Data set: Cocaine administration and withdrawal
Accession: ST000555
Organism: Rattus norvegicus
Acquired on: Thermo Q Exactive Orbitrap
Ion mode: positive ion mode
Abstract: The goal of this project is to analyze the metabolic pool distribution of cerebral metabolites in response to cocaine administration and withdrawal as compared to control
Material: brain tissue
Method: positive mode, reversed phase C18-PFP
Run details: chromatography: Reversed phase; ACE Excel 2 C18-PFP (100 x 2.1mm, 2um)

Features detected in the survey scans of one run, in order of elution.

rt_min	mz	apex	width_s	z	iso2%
4.70	629.4	4.4e4	6	-	-
4.70	608.3	4.2e4	2	-	-
4.70	789.2	3.7e4	2	-	-
4.70	607.1	3.3e4	3	-	-
4.70	605.0	3.3e4	2	-	-
4.70	188.1	3.3e4	3	-	-
4.70	212.7	3.2e4	7	-	-
4.71	615.9	5.1e4	2	-	-
4.71	612.3	3.7e4	4	1	-
4.71	609.7	3.2e4	3	-	-
4.71	172.4	2.8e4	2	-	-
4.71	621.1	7.3e4	2	-	-
4.71	619.0	4.5e4	1	-	-
4.71	626.8	2.9e4	2	1	-
4.72	980.4	5.2e4	3	-	-
4.72	629.8	4.3e4	3	-	-
4.72	534.8	3.5e4	3	-	-
4.72	633.4	3.3e4	3	-	-
4.72	530.1	2.9e4	2	1	-
4.72	123.1	2.8e4	30	-	-
4.73	401.5	7.3e4	2	1	-
4.73	379.2	3.7e4	2	1	-
4.73	549.8	3.7e4	2	-	-
4.73	86.6	3.5e4	6	-	-
4.73	645.4	3.4e4	3	-	-
4.73	665.7	3.3e4	3	-	-
4.73	648.3	3.2e4	2	-	-
4.73	655.9	2.9e4	3	-	-
4.73	887.1	2.7e4	4	-	-
4.74	901.4	4.3e4	4	-	-
4.74	547.0	3.5e4	4	-	-
4.74	638.8	3.5e4	2	-	-
4.75	897.8	7.1e4	2	-	-
4.75	228.2	5.7e4	3	-	-
4.76	861.2	4.2e4	2	-	-
4.76	827.3	3.0e4	3	-	-
4.76	244.2	1.1e5	2	1	-
4.76	205.0	7.0e4	9	-	-
4.77	982.3	9.3e4	4	-	-
4.77	838.5	8.5e4	4	-	-
